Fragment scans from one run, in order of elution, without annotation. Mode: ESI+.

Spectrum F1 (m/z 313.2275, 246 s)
m/z & intensità [%] \\
143.0056 & 22 \\
143.0841 & 19 \\
161.0928 & 23 \\
162.9752 & 23 \\
167.0814 & 47 \\
171.1059 & 27 \\
183.1057 & 29 \\
184.1144 & 31 \\
184.9742 & 22 \\
185.1211 & 62 \\
196.1176 & 25 \\
198.1211 & 39 \\
199.0176 & 23 \\
212.1412 & 20 \\
213.0190 & 23 \\
268.2094 & 24 \\
282.7276 & 23 \\
313.2271 & 100 \\

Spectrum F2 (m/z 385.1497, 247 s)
m/z & intensità [%] \\
124.1121 & 49 \\
125.1253 & 28 \\
138.1267 & 92 \\
146.0828 & 28 \\
158.0739 & 45 \\
167.0196 & 23 \\
179.0731 & 29 \\
180.0797 & 32 \\
186.1128 & 22 \\
202.1068 & 22 \\
212.0515 & 72 \\
213.0539 & 27 \\
236.0490 & 22 \\
237.0614 & 42 \\
259.0001 & 21 \\
349.1670 & 24 \\
352.1561 & 21 \\
385.1483 & 100 \\

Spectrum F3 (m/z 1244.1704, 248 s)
m/z & intensità [%] \\
175.0334 & 7 \\
216.1479 & 8 \\
247.1097 & 6 \\
254.7202 & 6 \\
265.2751 & 8 \\
293.1496 & 6 \\
301.2195 & 6 \\
314.0056 & 8 \\
323.1570 & 100 \\
324.1569 & 38 \\
325.1674 & 21 \\
326.1512 & 9 \\
328.1599 & 6 \\
616.7391 & 8 \\
796.6933 & 6 \\
838.8712 & 8 \\
978.7759 & 7 \\
988.1573 & 7 \\

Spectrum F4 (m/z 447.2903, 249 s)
m/z & intensità [%] \\
139.9517 & 17 \\
171.0668 & 23 \\
179.8560 & 15 \\
195.9437 & 22 \\
202.1125 & 17 \\
202.8829 & 17 \\
236.9571 & 12 \\
238.9435 & 11 \\
258.0538 & 10 \\
273.8594 & 21 \\
277.1763 & 14 \\
280.7932 & 14 \\
288.1549 & 8 \\
292.8976 & 20 \\
300.9363 & 23 \\
313.2091 & 14 \\
341.2314 & 24 \\
447.2925 & 100 \\

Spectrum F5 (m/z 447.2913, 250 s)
m/z & intensità [%] \\
102.0927 & 15 \\
180.0777 & 15 \\
187.8083 & 22 \\
203.1609 & 23 \\
208.0438 & 17 \\
215.1075 & 16 \\
248.9215 & 18 \\
249.1383 & 14 \\
251.1371 & 13 \\
254.8855 & 12 \\
293.0339 & 14 \\
297.1332 & 16 \\
331.7899 & 12 \\
340.9043 & 13 \\
345.1842 & 16 \\
426.1253 & 15 \\
445.1421 & 12 \\
447.2901 & 100 \\

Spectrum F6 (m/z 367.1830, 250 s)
m/z & intensità [%] \\
67.0298 & 42 \\
99.0429 & 32 \\
124.1122 & 33 \\
125.1209 & 29 \\
132.9220 & 36 \\
138.1267 & 100 \\
157.1062 & 31 \\
177.0404 & 45 \\
180.0840 & 35 \\
185.9256 & 36 \\
189.0022 & 35 \\
197.9437 & 35 \\
203.0134 & 29 \\
212.0498 & 36 \\
214.0434 & 29 \\
327.2160 & 40 \\
331.8624 & 32 \\
367.1815 & 28 \\

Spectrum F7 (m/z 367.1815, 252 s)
m/z & intensità [%] \\
110.0948 & 24 \\
116.1036 & 24 \\
123.1142 & 26 \\
123.9526 & 23 \\
138.1271 & 100 \\
139.1299 & 31 \\
175.0835 & 24 \\
180.0723 & 17 \\
199.0485 & 32 \\
206.0334 & 20 \\
208.1012 & 24 \\
212.0469 & 23 \\
224.1447 & 33 \\
227.1344 & 23 \\
251.9169 & 31 \\
264.0868 & 25 \\
272.9117 & 27 \\
367.1827 & 74 \\

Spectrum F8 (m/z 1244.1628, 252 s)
m/z & intensità [%] \\
124.1166 & 6 \\
157.1087 & 6 \\
191.9855 & 6 \\
238.0614 & 5 \\
240.8086 & 5 \\
240.9877 & 5 \\
321.7415 & 6 \\
323.1566 & 100 \\
324.1625 & 34 \\
325.1591 & 18 \\
326.1551 & 5 \\
337.0932 & 5 \\
383.1064 & 5 \\
702.3790 & 6 \\
774.9844 & 6 \\
873.9102 & 6 \\
874.3044 & 6 \\
886.0610 & 5 \\

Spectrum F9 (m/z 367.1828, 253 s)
m/z & intensità [%] \\
53.0152 & 24 \\
93.0705 & 24 \\
110.1010 & 23 \\
128.1039 & 28 \\
138.1296 & 100 \\
139.1335 & 22 \\
143.0889 & 24 \\
146.0515 & 29 \\
170.0012 & 25 \\
185.0716 & 25 \\
193.1150 & 29 \\
198.1285 & 33 \\
212.0513 & 41 \\
223.0553 & 24 \\
236.0664 & 30 \\
237.0582 & 22 \\
302.2082 & 21 \\
335.8007 & 22 \\

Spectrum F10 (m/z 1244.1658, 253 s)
m/z & intensità [%] \\
56.8952 & 9 \\
124.1077 & 10 \\
125.1231 & 8 \\
209.0353 & 8 \\
212.9818 & 6 \\
295.1431 & 6 \\
322.1628 & 6 \\
322.6917 & 7 \\
322.7882 & 6 \\
323.0848 & 6 \\
323.1556 & 100 \\
323.2139 & 6 \\
324.1579 & 36 \\
325.1531 & 11 \\
326.1693 & 8 \\
580.9443 & 7 \\
893.6401 & 6 \\
1023.2757 & 6 \\

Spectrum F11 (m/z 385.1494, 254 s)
m/z & intensità [%] \\
124.1101 & 13 \\
138.1277 & 100 \\
139.1302 & 25 \\
144.0598 & 15 \\
148.0693 & 9 \\
158.0741 & 7 \\
160.0704 & 14 \\
180.0803 & 14 \\
181.0829 & 8 \\
199.0411 & 7 \\
212.0522 & 56 \\
213.0570 & 20 \\
214.0487 & 10 \\
236.0541 & 10 \\
237.0599 & 8 \\
292.1213 & 9 \\
306.1288 & 7 \\
385.1491 & 49 \\

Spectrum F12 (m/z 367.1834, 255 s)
m/z & intensità [%] \\
94.0678 & 4 \\
116.8898 & 4 \\
123.1018 & 3 \\
125.1167 & 5 \\
138.1275 & 100 \\
139.1290 & 7 \\
145.0622 & 3 \\
179.0713 & 8 \\
180.0812 & 11 \\
181.0862 & 3 \\
200.1113 & 3 \\
201.9116 & 4 \\
212.0508 & 18 \\
232.1137 & 4 \\
236.0571 & 5 \\
237.0557 & 7 \\
306.1358 & 5 \\
367.1837 & 71 \\

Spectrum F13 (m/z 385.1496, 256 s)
m/z & intensità [%] \\
124.1105 & 12 \\
138.1268 & 100 \\
139.1303 & 12 \\
144.0582 & 10 \\
158.0665 & 9 \\
160.0703 & 6 \\
179.0676 & 7 \\
180.0792 & 22 \\
186.1029 & 8 \\
188.0991 & 6 \\
212.0540 & 53 \\
213.0558 & 19 \\
214.0473 & 9 \\
236.0556 & 7 \\
237.0577 & 10 \\
250.0721 & 7 \\
306.1302 & 6 \\
385.1495 & 73 \\

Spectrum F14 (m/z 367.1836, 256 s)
m/z & intensità [%] \\
92.0651 & 6 \\
109.0364 & 5 \\
116.1185 & 5 \\
125.1186 & 5 \\
128.1072 & 6 \\
129.9847 & 5 \\
138.1263 & 100 \\
139.1292 & 10 \\
139.9234 & 5 \\
142.1215 & 7 \\
174.1313 & 6 \\
180.0805 & 19 \\
201.1374 & 5 \\
212.0525 & 16 \\
244.9618 & 6 \\
256.1485 & 5 \\
357.3856 & 7 \\
367.1851 & 35 \\

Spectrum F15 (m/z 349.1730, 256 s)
m/z & intensità [%] \\
73.0092 & 10 \\
94.0670 & 10 \\
99.0369 & 11 \\
109.0884 & 13 \\
112.1122 & 19 \\
122.0965 & 18 \\
136.1168 & 20 \\
180.0808 & 36 \\
181.0810 & 17 \\
212.0518 & 100 \\
213.0509 & 13 \\
214.0491 & 14 \\
223.0553 & 11 \\
236.0510 & 12 \\
250.0658 & 11 \\
251.9641 & 10 \\
278.1004 & 12 \\
349.1727 & 20 \\

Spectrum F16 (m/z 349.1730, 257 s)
m/z & intensità [%] \\
109.0898 & 19 \\
112.1114 & 57 \\
117.8515 & 18 \\
122.0951 & 30 \\
136.1138 & 41 \\
150.1302 & 27 \\
152.0581 & 16 \\
176.8021 & 17 \\
177.1277 & 17 \\
180.0811 & 86 \\
181.0779 & 25 \\
204.0753 & 21 \\
211.2569 & 19 \\
212.0524 & 100 \\
238.0654 & 21 \\
262.0558 & 17 \\
264.1190 & 17 \\
349.1707 & 46 \\

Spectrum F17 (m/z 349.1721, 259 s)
m/z & intensità [%] \\
112.1133 & 14 \\
113.1120 & 14 \\
122.0969 & 14 \\
136.1097 & 15 \\
138.1281 & 12 \\
142.0788 & 9 \\
151.1358 & 15 \\
169.9752 & 9 \\
171.2048 & 10 \\
179.0736 & 10 \\
180.0798 & 41 \\
181.0820 & 9 \\
183.9766 & 10 \\
200.1479 & 11 \\
212.0518 & 100 \\
213.0563 & 19 \\
238.0337 & 9 \\
303.1154 & 9 \\

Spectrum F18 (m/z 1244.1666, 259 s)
m/z & intensità [%] \\
124.1166 & 3 \\
309.1959 & 3 \\
323.1568 & 100 \\
324.1598 & 23 \\
325.1558 & 12 \\
326.1567 & 4 \\
763.8212 & 3 \\

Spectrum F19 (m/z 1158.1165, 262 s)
m/z & intensità [%] \\
161.1637 & 16 \\
183.0090 & 18 \\
237.1089 & 100 \\
238.1131 & 21 \\
241.0683 & 14 \\
250.1826 & 28 \\
279.2016 & 12 \\
550.9566 & 12 \\
581.1609 & 13 \\
585.9112 & 12 \\
611.6937 & 13 \\
727.3633 & 16 \\
801.1837 & 12 \\
891.4614 & 13 \\
899.8064 & 23 \\
900.6544 & 13 \\
944.0060 & 29 \\
977.2647 & 14 \\

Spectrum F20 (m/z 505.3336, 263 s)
m/z & intensità [%] \\
146.8730 & 12 \\
212.9209 & 10 \\
221.8118 & 9 \\
261.0907 & 9 \\
267.1003 & 10 \\
281.1004 & 7 \\
305.9116 & 10 \\
323.2213 & 8 \\
324.8013 & 9 \\
331.1342 & 9 \\
352.8440 & 11 \\
366.8926 & 7 \\
429.2744 & 6 \\
435.3619 & 10 \\
441.5424 & 10 \\
485.2845 & 7 \\
497.2437 & 9 \\
505.3328 & 100 \\

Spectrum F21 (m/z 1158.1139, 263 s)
m/z & intensità [%] \\
107.9688 & 24 \\
127.0272 & 27 \\
197.8794 & 24 \\
236.1369 & 31 \\
237.1086 & 100 \\
238.0800 & 21 \\
239.0360 & 30 \\
239.1314 & 27 \\
241.0682 & 21 \\
323.0997 & 25 \\
375.6826 & 27 \\
413.2494 & 22 \\
452.8474 & 26 \\
595.8531 & 23 \\
632.8434 & 22 \\
888.8600 & 40 \\
951.5213 & 31 \\
964.1490 & 21 \\

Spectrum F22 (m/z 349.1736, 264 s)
m/z & intensità [%] \\
108.0787 & 9 \\
110.0982 & 12 \\
112.1126 & 11 \\
122.0946 & 8 \\
136.1101 & 18 \\
137.1166 & 8 \\
138.1219 & 13 \\
150.1328 & 13 \\
180.0801 & 47 \\
181.0855 & 8 \\
212.0528 & 100 \\
212.0900 & 9 \\
213.0547 & 9 \\
214.0472 & 8 \\
236.0527 & 19 \\
238.0599 & 9 \\
276.0885 & 8 \\
349.1725 & 38 \\

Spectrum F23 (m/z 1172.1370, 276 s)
m/z & intensità [%] \\
248.0868 & 14 \\
250.0374 & 13 \\
250.1815 & 16 \\
250.9478 & 18 \\
251.1274 & 100 \\
252.1286 & 29 \\
329.2460 & 14 \\
407.1178 & 19 \\
413.0183 & 13 \\
564.2421 & 12 \\
599.7943 & 13 \\
660.8851 & 16 \\
747.9140 & 14 \\
792.3172 & 15 \\
803.6744 & 12 \\
905.6116 & 13 \\
943.9822 & 34 \\
944.9929 & 24 \\

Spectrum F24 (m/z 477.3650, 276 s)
m/z & intensità [%] \\
69.9768 & 11 \\
156.0899 & 12 \\
174.0788 & 10 \\
176.1147 & 10 \\
210.0177 & 9 \\
213.1473 & 10 \\
216.0659 & 10 \\
235.9960 & 13 \\
250.1287 & 10 \\
250.1760 & 100 \\
251.1230 & 23 \\
251.1852 & 23 \\
252.1284 & 11 \\
267.1455 & 12 \\
268.9769 & 11 \\
349.9930 & 12 \\
361.2036 & 12 \\
458.8557 & 9 \\

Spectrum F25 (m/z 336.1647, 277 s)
m/z & intensità [%] \\
84.0801 & 7 \\
111.1016 & 8 \\
124.1152 & 9 \\
137.9247 & 7 \\
138.1276 & 87 \\
139.1307 & 14 \\
142.0006 & 7 \\
160.0990 & 8 \\
170.9680 & 7 \\
175.0895 & 15 \\
180.0794 & 78 \\
180.1059 & 8 \\
181.0845 & 16 \\
197.0207 & 7 \\
212.0525 & 100 \\
213.0538 & 10 \\
238.0677 & 39 \\
262.0724 & 7 \\

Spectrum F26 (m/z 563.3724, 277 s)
m/z & intensità [%] \\
155.0325 & 6 \\
190.9912 & 5 \\
228.9107 & 6 \\
230.9327 & 5 \\
235.0950 & 5 \\
251.1277 & 5 \\
252.1349 & 6 \\
263.0851 & 5 \\
268.1421 & 5 \\
272.0739 & 5 \\
339.8432 & 7 \\
350.7086 & 5 \\
358.8624 & 6 \\
371.2400 & 5 \\
521.5169 & 7 \\
547.3602 & 5 \\
554.6672 & 5 \\
563.3722 & 100 \\

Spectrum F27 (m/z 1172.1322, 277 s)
m/z & intensità [%] \\
162.9320 & 8 \\
249.1509 & 7 \\
250.1779 & 15 \\
251.0552 & 8 \\
251.1247 & 100 \\
251.1814 & 14 \\
252.1266 & 22 \\
253.1283 & 8 \\
335.9176 & 8 \\
681.7291 & 8 \\
750.4805 & 8 \\
766.2879 & 8 \\
773.8657 & 8 \\
774.8294 & 8 \\
792.1554 & 8 \\
904.5106 & 9 \\
943.9648 & 16 \\
945.9851 & 10 \\

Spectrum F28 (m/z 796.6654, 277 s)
m/z & intensità [%] \\
124.1132 & 22 \\
138.1282 & 63 \\
139.1320 & 18 \\
175.0872 & 37 \\
180.0798 & 22 \\
212.0505 & 100 \\
213.0546 & 30 \\
214.0451 & 19 \\
238.0707 & 23 \\
304.2602 & 14 \\
323.1624 & 20 \\
336.1062 & 16 \\
336.1615 & 99 \\
336.6682 & 59 \\
337.1641 & 44 \\
349.1662 & 17 \\
460.2750 & 51 \\
461.2674 & 19 \\

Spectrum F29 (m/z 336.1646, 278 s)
m/z & intensità [%] \\
124.1111 & 6 \\
138.1274 & 93 \\
139.1335 & 8 \\
152.0631 & 6 \\
158.0919 & 6 \\
175.0878 & 13 \\
178.0631 & 9 \\
179.0721 & 17 \\
180.0805 & 100 \\
181.0836 & 12 \\
196.0711 & 5 \\
199.0421 & 11 \\
211.0467 & 8 \\
212.0530 & 68 \\
213.0542 & 27 \\
238.0682 & 6 \\
239.0741 & 9 \\
278.0942 & 5 \\

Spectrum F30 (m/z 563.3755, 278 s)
m/z & intensità [%] \\
136.1122 & 3 \\
158.9578 & 3 \\
183.1112 & 4 \\
212.0418 & 4 \\
267.0872 & 4 \\
269.1110 & 4 \\
269.9508 & 3 \\
331.0545 & 5 \\
335.7389 & 3 \\
357.9995 & 4 \\
447.2991 & 4 \\
461.2809 & 3 \\
472.0253 & 3 \\
487.3473 & 3 \\
538.5763 & 3 \\
548.2500 & 4 \\
549.3364 & 4 \\
563.3719 & 100 \\

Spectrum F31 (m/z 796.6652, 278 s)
m/z & intensità [%] \\
124.1115 & 14 \\
138.1257 & 40 \\
139.1265 & 12 \\
175.0901 & 11 \\
180.0789 & 10 \\
212.0042 & 9 \\
212.0501 & 83 \\
213.0531 & 25 \\
214.0473 & 12 \\
303.1919 & 9 \\
322.1358 & 13 \\
336.1183 & 10 \\
336.1631 & 100 \\
336.6664 & 69 \\
349.1655 & 22 \\
460.2814 & 31 \\
461.2735 & 12 \\
462.2771 & 15 \\

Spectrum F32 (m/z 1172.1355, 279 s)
m/z & intensità [%] \\
62.0922 & 20 \\
77.1025 & 12 \\
175.0414 & 16 \\
185.0609 & 12 \\
249.1541 & 16 \\
250.1801 & 14 \\
250.7967 & 19 \\
251.1242 & 100 \\
252.1234 & 21 \\
253.1335 & 12 \\
350.1684 & 13 \\
728.7646 & 17 \\
775.6830 & 12 \\
821.9294 & 13 \\
872.2226 & 13 \\
899.9373 & 15 \\
943.9928 & 39 \\
1064.5986 & 13 \\

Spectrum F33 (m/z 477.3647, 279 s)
m/z & intensità [%] \\
64.0411 & 9 \\
92.0213 & 10 \\
118.0072 & 10 \\
138.1259 & 10 \\
186.0885 & 9 \\
212.0534 & 10 \\
250.1775 & 100 \\
250.2549 & 10 \\
251.1266 & 17 \\
251.1822 & 24 \\
276.0642 & 17 \\
311.0327 & 11 \\
324.2275 & 10 \\
331.2102 & 8 \\
365.0649 & 9 \\
368.3580 & 9 \\
429.2785 & 10 \\
461.2681 & 8 \\

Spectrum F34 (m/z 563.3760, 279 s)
m/z & intensità [%] \\
98.9933 & 3 \\
138.1234 & 3 \\
139.0650 & 3 \\
208.9317 & 2 \\
249.0031 & 2 \\
288.9223 & 3 \\
302.9248 & 3 \\
321.9127 & 3 \\
351.2714 & 3 \\
438.8736 & 3 \\
457.9694 & 3 \\
476.0420 & 3 \\
488.3360 & 3 \\
491.5520 & 3 \\
505.7339 & 3 \\
510.9484 & 3 \\
528.9013 & 3 \\
563.3737 & 100 \\

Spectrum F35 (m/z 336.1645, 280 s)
m/z & intensità [%] \\
96.0803 & 8 \\
138.1277 & 51 \\
143.1008 & 7 \\
175.0862 & 8 \\
178.0660 & 17 \\
179.0728 & 11 \\
180.0788 & 100 \\
181.0815 & 16 \\
184.0399 & 11 \\
199.0406 & 12 \\
212.0526 & 82 \\
214.0441 & 12 \\
238.0737 & 14 \\
239.0755 & 10 \\
250.1886 & 7 \\
264.0792 & 8 \\
292.1072 & 7 \\
334.2232 & 9 \\

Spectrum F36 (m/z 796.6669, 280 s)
m/z & intensità [%] \\
96.0881 & 12 \\
138.1269 & 52 \\
156.8168 & 10 \\
176.0883 & 12 \\
180.0762 & 26 \\
193.1454 & 12 \\
212.0519 & 100 \\
213.0579 & 17 \\
214.0622 & 16 \\
336.1670 & 68 \\
336.6650 & 61 \\
337.1671 & 16 \\
349.1693 & 17 \\
460.2811 & 22 \\
461.2793 & 10 \\
477.0752 & 26 \\
499.5360 & 11 \\
547.7929 & 10 \\

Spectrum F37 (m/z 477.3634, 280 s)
m/z & intensità [%] \\
45.9734 & 9 \\
77.9103 & 13 \\
115.0316 & 10 \\
126.8813 & 7 \\
130.8579 & 10 \\
134.1017 & 16 \\
145.0382 & 7 \\
188.1575 & 10 \\
199.1074 & 11 \\
212.0359 & 15 \\
248.9026 & 10 \\
250.0280 & 10 \\
250.1759 & 100 \\
250.9668 & 7 \\
266.1641 & 9 \\
301.0813 & 7 \\
355.8672 & 9 \\
453.1096 & 7 \\

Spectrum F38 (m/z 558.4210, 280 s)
m/z & intensità [%] \\
117.0900 & 64 \\
152.0605 & 48 \\
188.0757 & 100 \\
221.9983 & 59 \\
228.0922 & 55 \\
233.1762 & 62 \\
233.8210 & 71 \\
250.1759 & 59 \\
252.1821 & 54 \\
325.0916 & 71 \\
325.7630 & 43 \\
326.8560 & 61 \\
351.1744 & 62 \\
358.1235 & 52 \\
390.0955 & 43 \\
429.2658 & 70 \\
447.6818 & 86 \\
545.9733 & 68 \\

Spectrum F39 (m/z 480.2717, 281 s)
m/z & intensità [%] \\
47.0103 & 5 \\
141.8677 & 7 \\
159.8069 & 5 \\
170.1361 & 7 \\
191.9688 & 7 \\
222.9542 & 5 \\
249.1570 & 12 \\
249.9525 & 5 \\
249.9934 & 12 \\
250.1224 & 6 \\
250.1767 & 100 \\
251.1797 & 29 \\
252.1764 & 6 \\
253.0825 & 27 \\
254.0846 & 7 \\
271.0887 & 8 \\
274.9275 & 5 \\
294.1045 & 6 \\

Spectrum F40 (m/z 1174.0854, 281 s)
m/z & intensità [%] \\
73.0926 & 10 \\
73.9784 & 8 \\
133.9842 & 11 \\
250.1779 & 13 \\
251.1203 & 8 \\
253.0826 & 100 \\
254.0856 & 21 \\
255.0920 & 6 \\
271.0766 & 10 \\
296.0739 & 8 \\
469.8696 & 7 \\
515.2133 & 10 \\
519.7635 & 6 \\
572.3317 & 9 \\
704.8810 & 8 \\
919.4340 & 8 \\
943.9725 & 12 \\
944.9609 & 10 \\

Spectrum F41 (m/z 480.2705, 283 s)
m/z & intensità [%] \\
58.9477 & 13 \\
87.8986 & 13 \\
106.0499 & 13 \\
110.8479 & 11 \\
181.0706 & 11 \\
186.1048 & 13 \\
218.9250 & 12 \\
247.1331 & 33 \\
248.0713 & 17 \\
249.1006 & 12 \\
249.8551 & 12 \\
250.1771 & 100 \\
251.1776 & 31 \\
253.0817 & 88 \\
254.0823 & 22 \\
270.2876 & 11 \\
271.0946 & 11 \\
331.0725 & 14 \\

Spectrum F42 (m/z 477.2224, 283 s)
m/z & intensità [%] \\
84.8906 & 10 \\
181.0592 & 9 \\
189.0433 & 9 \\
201.1969 & 10 \\
226.1546 & 9 \\
231.1082 & 10 \\
247.1322 & 21 \\
248.0793 & 10 \\
248.1344 & 14 \\
249.1349 & 11 \\
250.1777 & 100 \\
251.1853 & 13 \\
253.0855 & 30 \\
254.0809 & 16 \\
265.1067 & 8 \\
332.8894 & 9 \\
364.2135 & 9 \\
475.2853 & 19 \\

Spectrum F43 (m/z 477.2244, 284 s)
m/z & intensità [%] \\
129.0687 & 24 \\
140.9802 & 22 \\
155.0877 & 29 \\
156.0602 & 27 \\
215.0842 & 28 \\
226.1517 & 23 \\
232.1078 & 21 \\
247.1275 & 53 \\
249.1635 & 21 \\
250.1752 & 100 \\
253.0878 & 62 \\
265.1294 & 30 \\
287.0648 & 21 \\
287.1862 & 22 \\
317.9720 & 21 \\
332.0258 & 23 \\
349.2082 & 30 \\
433.2465 & 23 \\

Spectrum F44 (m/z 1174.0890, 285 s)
m/z & intensità [%] \\
147.0829 & 22 \\
250.1825 & 15 \\
253.0826 & 100 \\
254.0839 & 30 \\
255.0944 & 16 \\
255.8048 & 15 \\
271.0915 & 24 \\
427.1122 & 24 \\
573.7855 & 17 \\
607.1485 & 15 \\
622.7349 & 18 \\
690.1007 & 21 \\
721.7751 & 18 \\
840.7349 & 23 \\
887.6083 & 24 \\
922.0197 & 16 \\
944.0095 & 24 \\
945.9730 & 17 \\

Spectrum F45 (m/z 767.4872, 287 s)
m/z & intensità [%] \\
226.9366 & 23 \\
250.1321 & 22 \\
250.1825 & 24 \\
275.1490 & 20 \\
360.8863 & 25 \\
394.8511 & 21 \\
398.8120 & 22 \\
408.0586 & 24 \\
446.7984 & 18 \\
450.8463 & 22 \\
536.9564 & 19 \\
537.3959 & 100 \\
537.7822 & 24 \\
538.3932 & 45 \\
538.4286 & 19 \\
539.3864 & 42 \\
541.3328 & 22 \\
619.9567 & 31 \\

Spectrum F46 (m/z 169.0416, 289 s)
m/z & intensità [%] \\
48.0766 & 20 \\
55.0429 & 18 \\
59.0486 & 17 \\
70.0051 & 18 \\
78.1089 & 20 \\
82.9415 & 15 \\
89.0417 & 19 \\
99.0009 & 54 \\
100.9956 & 23 \\
102.0464 & 15 \\
107.0504 & 14 \\
115.0511 & 42 \\
116.0628 & 15 \\
125.0150 & 100 \\
126.0154 & 15 \\
139.0396 & 15 \\
141.0129 & 16 \\
157.0862 & 16 \\

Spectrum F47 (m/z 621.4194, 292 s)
m/z & intensità [%] \\
132.0789 & 5 \\
164.8737 & 3 \\
217.0767 & 3 \\
273.1650 & 4 \\
279.8337 & 3 \\
295.9509 & 3 \\
301.0470 & 3 \\
341.2279 & 3 \\
370.8375 & 3 \\
405.0046 & 3 \\
422.8081 & 3 \\
457.4971 & 4 \\
496.9552 & 3 \\
501.7408 & 3 \\
505.3182 & 3 \\
509.5821 & 3 \\
541.9210 & 3 \\
621.4185 & 100 \\

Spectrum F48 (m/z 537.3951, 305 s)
m/z & intensità [%] \\
135.0830 & 37 \\
229.9476 & 24 \\
233.8331 & 28 \\
234.8508 & 25 \\
277.1662 & 23 \\
303.2401 & 21 \\
308.0908 & 24 \\
321.9876 & 21 \\
334.7474 & 22 \\
354.8316 & 32 \\
364.8973 & 27 \\
410.4377 & 29 \\
449.9587 & 26 \\
454.0166 & 22 \\
454.9162 & 22 \\
467.8483 & 25 \\
474.7400 & 25 \\
537.3968 & 100 \\

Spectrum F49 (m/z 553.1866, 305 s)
m/z & intensità [%] \\
110.0927 & 14 \\
112.1109 & 47 \\
113.1137 & 8 \\
115.9299 & 8 \\
118.9604 & 7 \\
129.1364 & 10 \\
182.9818 & 7 \\
198.0120 & 7 \\
213.0301 & 32 \\
215.0280 & 21 \\
300.1771 & 8 \\
303.1534 & 7 \\
341.1606 & 100 \\
342.1690 & 21 \\
343.1577 & 59 \\
373.0212 & 7 \\
404.8960 & 8 \\
431.9296 & 7 \\

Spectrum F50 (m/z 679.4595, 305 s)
m/z & intensità [%] \\
114.0921 & 12 \\
226.9573 & 13 \\
241.0896 & 14 \\
290.8979 & 11 \\
337.2026 & 13 \\
361.2224 & 14 \\
374.1792 & 14 \\
423.1516 & 11 \\
428.3219 & 18 \\
430.0867 & 16 \\
432.1365 & 11 \\
437.1867 & 17 \\
438.2108 & 11 \\
529.1027 & 13 \\
554.1090 & 12 \\
621.1509 & 11 \\
674.7930 & 12 \\
679.4594 & 100 \\

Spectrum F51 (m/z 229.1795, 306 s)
m/z & intensità [%] \\
126.1001 & 32 \\
156.0800 & 9 \\
156.9764 & 46 \\
158.0956 & 41 \\
168.9984 & 25 \\
169.0838 & 30 \\
171.1071 & 100 \\
183.0868 & 28 \\
187.0889 & 36 \\
191.0627 & 31 \\

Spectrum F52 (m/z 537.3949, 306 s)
m/z & intensità [%] \\
136.0912 & 25 \\
170.9705 & 15 \\
222.9157 & 16 \\
232.1653 & 17 \\
253.1155 & 15 \\
261.9402 & 16 \\
263.9768 & 22 \\
265.1390 & 15 \\
274.1394 & 16 \\
279.1481 & 18 \\
289.1084 & 22 \\
289.1672 & 19 \\
304.0067 & 21 \\
320.0336 & 17 \\
338.1097 & 21 \\
362.7108 & 19 \\
439.0446 & 19 \\
537.3924 & 100 \\

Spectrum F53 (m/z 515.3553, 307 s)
m/z & intensità [%] \\
105.1091 & 3 \\
112.0245 & 3 \\
129.0066 & 3 \\
135.0217 & 4 \\
143.0175 & 6 \\
189.0981 & 5 \\
217.0941 & 4 \\
236.9081 & 4 \\
239.1251 & 4 \\
243.1523 & 4 \\
260.8461 & 4 \\
266.1605 & 11 \\
267.1565 & 5 \\
269.1710 & 100 \\
270.1749 & 20 \\
271.1446 & 6 \\
289.1631 & 10 \\
303.1477 & 4 \\

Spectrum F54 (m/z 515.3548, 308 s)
m/z & intensità [%] \\
135.0183 & 5 \\
143.0150 & 6 \\
155.1489 & 6 \\
171.9896 & 5 \\
186.0721 & 5 \\
189.0938 & 11 \\
191.9303 & 5 \\
198.1033 & 6 \\
220.8907 & 7 \\
223.0494 & 5 \\
266.1669 & 9 \\
268.9346 & 6 \\
269.1717 & 100 \\
270.1772 & 16 \\
276.9808 & 6 \\
303.1447 & 9 \\
377.2077 & 6 \\
479.7492 & 6 \\

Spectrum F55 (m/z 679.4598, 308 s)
m/z & intensità [%] \\
129.9851 & 3 \\
199.1115 & 3 \\
305.1321 & 3 \\
316.1112 & 3 \\
368.9004 & 3 \\
397.1004 & 3 \\
404.2317 & 4 \\
453.1140 & 3 \\
471.8348 & 3 \\
482.9718 & 3 \\
501.7628 & 3 \\
507.0598 & 3 \\
522.6536 & 3 \\
588.5295 & 3 \\
639.1321 & 3 \\
677.6088 & 4 \\
677.8109 & 4 \\
679.4578 & 100 \\

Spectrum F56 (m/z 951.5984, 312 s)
m/z & intensità [%] \\
125.1076 & 4 \\
197.1996 & 4 \\
229.7608 & 3 \\
241.2599 & 3 \\
373.2332 & 3 \\
436.9724 & 3 \\
437.1908 & 100 \\
437.2695 & 3 \\
437.9739 & 3 \\
438.1942 & 35 \\
439.1985 & 10 \\
439.4247 & 3 \\

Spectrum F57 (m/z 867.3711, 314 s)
m/z & intensità [%] \\
185.0447 & 5 \\
317.9933 & 3 \\
330.0341 & 4 \\
346.9023 & 4 \\
437.1871 & 6 \\
438.1905 & 6 \\
453.1649 & 100 \\
453.2273 & 7 \\
453.3177 & 4 \\
454.1679 & 41 \\
455.1719 & 13 \\
456.1613 & 6 \\
459.1718 & 4 \\
502.0977 & 4 \\
599.3419 & 5 \\
622.9039 & 4 \\
647.0317 & 4 \\
675.0679 & 4 \\

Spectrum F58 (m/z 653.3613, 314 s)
m/z & intensità [%] \\
75.8736 & 5 \\
159.0783 & 6 \\
208.9665 & 6 \\
258.0956 & 6 \\
280.9269 & 6 \\
316.0301 & 5 \\
386.1708 & 6 \\
397.1444 & 5 \\
407.1866 & 6 \\
435.1668 & 5 \\
437.0913 & 5 \\
437.1914 & 100 \\
438.1911 & 25 \\
439.1969 & 17 \\
446.1550 & 8 \\
491.1291 & 5 \\
506.3076 & 5 \\
606.4819 & 6 \\

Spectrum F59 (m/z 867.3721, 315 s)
m/z & intensità [%] \\
130.9171 & 7 \\
213.9997 & 6 \\
350.8651 & 6 \\
356.8856 & 6 \\
383.9639 & 8 \\
394.4239 & 6 \\
403.3359 & 6 \\
434.8096 & 6 \\
452.9108 & 6 \\
453.1658 & 100 \\
454.1675 & 25 \\
454.7297 & 7 \\
455.1711 & 11 \\
456.1789 & 8 \\
457.8674 & 6 \\
509.5685 & 7 \\
573.5422 & 9 \\
627.4073 & 7 \\

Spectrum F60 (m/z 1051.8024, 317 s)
m/z & intensità [%] \\
156.9540 & 5 \\
198.0669 & 4 \\
255.0572 & 5 \\
320.2331 & 5 \\
378.1322 & 4 \\
402.0338 & 4 \\
496.7021 & 5 \\
535.7622 & 5 \\
537.3922 & 100 \\
538.4012 & 45 \\
539.4025 & 19 \\
541.4113 & 6 \\
546.0151 & 6 \\
614.2358 & 4 \\
689.4940 & 5 \\
813.0403 & 4 \\
887.5012 & 6 \\
912.4230 & 5 \\

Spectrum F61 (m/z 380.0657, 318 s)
m/z & intensità [%] \\
105.0703 & 19 \\
110.9955 & 38 \\
132.0788 & 22 \\
138.9952 & 100 \\
140.9924 & 50 \\
141.9967 & 19 \\
174.0856 & 23 \\
185.1258 & 19 \\
212.0127 & 17 \\
213.0195 & 19 \\
216.0338 & 35 \\
230.0563 & 18 \\
232.0266 & 22 \\
248.0655 & 18 \\
258.0444 & 21 \\
264.0466 & 19 \\
306.9147 & 19 \\
311.1975 & 20 \\

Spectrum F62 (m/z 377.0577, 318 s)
m/z & intensità [%] \\
68.9235 & 12 \\
102.9693 & 13 \\
106.0457 & 12 \\
110.9986 & 26 \\
112.9977 & 13 \\
138.9949 & 100 \\
140.9908 & 54 \\
141.9982 & 12 \\
165.1395 & 13 \\
174.0860 & 14 \\
198.0276 & 11 \\
210.9852 & 18 \\
248.0712 & 13 \\
276.0542 & 17 \\
280.0454 & 20 \\
342.0628 & 12 \\
349.9708 & 12 \\
352.0408 & 17 \\

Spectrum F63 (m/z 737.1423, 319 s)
m/z & intensità [%] \\
174.0894 & 19 \\
197.1268 & 21 \\
336.0306 & 22 \\
376.0914 & 17 \\
377.2000 & 21 \\
379.8525 & 18 \\
380.0580 & 100 \\
381.0650 & 28 \\
382.0576 & 52 \\
383.0625 & 30 \\
410.3169 & 17 \\
415.3882 & 26 \\
419.9235 & 20 \\
537.3867 & 29 \\
591.3527 & 19 \\
665.1647 & 17 \\
668.9739 & 19 \\
720.1714 & 17 \\

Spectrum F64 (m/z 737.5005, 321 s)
m/z & intensità [%] \\
129.9874 & 9 \\
133.0666 & 6 \\
208.8887 & 6 \\
255.1557 & 7 \\
330.9893 & 7 \\
344.0056 & 6 \\
385.1700 & 6 \\
401.4076 & 6 \\
402.8964 & 8 \\
413.2614 & 6 \\
440.2008 & 5 \\
537.4175 & 6 \\
562.3246 & 6 \\
685.5331 & 7 \\
686.7166 & 6 \\
732.4604 & 7 \\
732.8430 & 6 \\
737.5026 & 100 \\

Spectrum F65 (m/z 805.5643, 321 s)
m/z & intensità [%] \\
156.9441 & 13 \\
187.0345 & 8 \\
242.9445 & 10 \\
290.0434 & 9 \\
291.1544 & 9 \\
291.1910 & 10 \\
293.2077 & 12 \\
359.0773 & 9 \\
457.0392 & 12 \\
482.9326 & 8 \\
535.2142 & 9 \\
537.3912 & 100 \\
538.4014 & 61 \\
557.8592 & 8 \\
560.6409 & 8 \\
586.7397 & 8 \\
636.8953 & 9 \\
674.0906 & 8 \\

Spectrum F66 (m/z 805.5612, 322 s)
m/z & intensità [%] \\
288.8581 & 14 \\
290.2269 & 11 \\
291.1565 & 20 \\
292.1584 & 12 \\
335.1846 & 13 \\
398.9389 & 15 \\
403.1839 & 12 \\
420.4865 & 13 \\
495.9482 & 12 \\
521.1986 & 12 \\
534.5604 & 16 \\
537.3887 & 100 \\
537.4588 & 13 \\
538.3954 & 55 \\
539.3901 & 22 \\
546.7827 & 13 \\
594.0807 & 13 \\
737.5107 & 12 \\

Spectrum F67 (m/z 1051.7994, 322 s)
m/z & intensità [%] \\
129.0518 & 6 \\
181.0994 & 7 \\
250.1697 & 6 \\
319.2330 & 6 \\
330.2436 & 6 \\
441.9563 & 5 \\
455.1881 & 7 \\
501.7539 & 5 \\
537.3906 & 100 \\
537.4603 & 5 \\
537.5880 & 6 \\
538.3971 & 35 \\
538.9410 & 5 \\
539.3921 & 19 \\
542.4073 & 5 \\
637.1060 & 5 \\
695.0029 & 6 \\
944.1002 & 5 \\

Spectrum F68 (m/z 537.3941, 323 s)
m/z & intensità [%] \\
95.0122 & 21 \\
134.9918 & 24 \\
135.9728 & 19 \\
146.9356 & 18 \\
194.0427 & 19 \\
221.1096 & 18 \\
234.9942 & 19 \\
238.9624 & 21 \\
245.1052 & 27 \\
275.1223 & 21 \\
326.9028 & 19 \\
338.8568 & 19 \\
351.9470 & 24 \\
364.8252 & 19 \\
377.4590 & 18 \\
378.0276 & 22 \\
408.2311 & 20 \\
537.3906 & 100 \\

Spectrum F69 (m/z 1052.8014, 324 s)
m/z & intensità [%] \\
129.0507 & 10 \\
193.1122 & 7 \\
221.9094 & 7 \\
257.2934 & 6 \\
288.9156 & 6 \\
322.0949 & 6 \\
348.2564 & 7 \\
381.8878 & 6 \\
468.0637 & 7 \\
537.3925 & 100 \\
538.3980 & 47 \\
539.3959 & 12 \\
591.7932 & 8 \\
689.0184 & 6 \\
751.8002 & 7 \\
824.5387 & 6 \\
944.0225 & 7 \\
993.1251 & 7 \\

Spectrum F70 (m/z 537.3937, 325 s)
m/z & intensità [%] \\
123.1032 & 13 \\
132.9886 & 13 \\
152.0238 & 13 \\
159.0983 & 13 \\
180.0137 & 16 \\
216.8099 & 12 \\
224.2789 & 14 \\
256.9680 & 13 \\
278.8490 & 13 \\
286.0709 & 16 \\
308.0178 & 18 \\
316.2423 & 13 \\
341.9379 & 18 \\
379.8139 & 13 \\
406.8331 & 12 \\
409.0642 & 16 \\
447.2780 & 21 \\
537.3920 & 100 \\

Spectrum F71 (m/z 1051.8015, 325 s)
m/z & intensità [%] \\
213.9503 & 7 \\
318.1565 & 9 \\
427.4701 & 7 \\
437.2102 & 9 \\
441.4504 & 8 \\
536.7550 & 9 \\
537.3937 & 100 \\
538.1256 & 8 \\
538.3930 & 57 \\
539.3796 & 15 \\
540.4011 & 8 \\
593.1306 & 8 \\
609.7358 & 8 \\
680.4202 & 8 \\
793.3491 & 8 \\
832.8470 & 8 \\
944.0057 & 8 \\
945.0244 & 8 \\

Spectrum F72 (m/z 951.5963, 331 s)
m/z & intensità [%] \\
151.0756 & 16 \\
251.1183 & 16 \\
275.0928 & 16 \\
287.9254 & 15 \\
319.8985 & 16 \\
335.1484 & 19 \\
336.0381 & 18 \\
344.8627 & 14 \\
429.8354 & 15 \\
437.1912 & 100 \\
438.1923 & 29 \\
439.1933 & 14 \\
456.9778 & 17 \\
537.3901 & 50 \\
539.3803 & 41 \\
560.9993 & 16 \\
571.7087 & 18 \\
781.2362 & 14 \\

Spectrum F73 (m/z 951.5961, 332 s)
m/z & intensità [%] \\
207.9548 & 28 \\
339.2195 & 24 \\
413.3381 & 21 \\
435.1793 & 42 \\
436.1701 & 36 \\
437.2006 & 46 \\
438.1735 & 23 \\
438.2059 & 33 \\
497.2167 & 23 \\
506.8223 & 27 \\
537.3926 & 100 \\
538.3970 & 59 \\
540.3974 & 30 \\
606.9029 & 31 \\
617.2979 & 23 \\
703.3021 & 24 \\
762.9249 & 24 \\
807.3578 & 27 \\

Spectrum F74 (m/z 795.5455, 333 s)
m/z & intensità [%] \\
158.9652 & 19 \\
227.0534 & 19 \\
231.1324 & 16 \\
236.8990 & 13 \\
334.1470 & 15 \\
362.1614 & 13 \\
403.0601 & 13 \\
436.9163 & 14 \\
438.1653 & 15 \\
461.9393 & 13 \\
488.2659 & 13 \\
529.2037 & 15 \\
580.0718 & 13 \\
590.9076 & 13 \\
593.3049 & 14 \\
606.9080 & 13 \\
671.6948 & 13 \\
795.5444 & 100 \\

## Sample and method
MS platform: maXis
Run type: standard
Extract: methanol
Dose: 10 µM
Data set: NIH Pharmacologically Active Library
Accession: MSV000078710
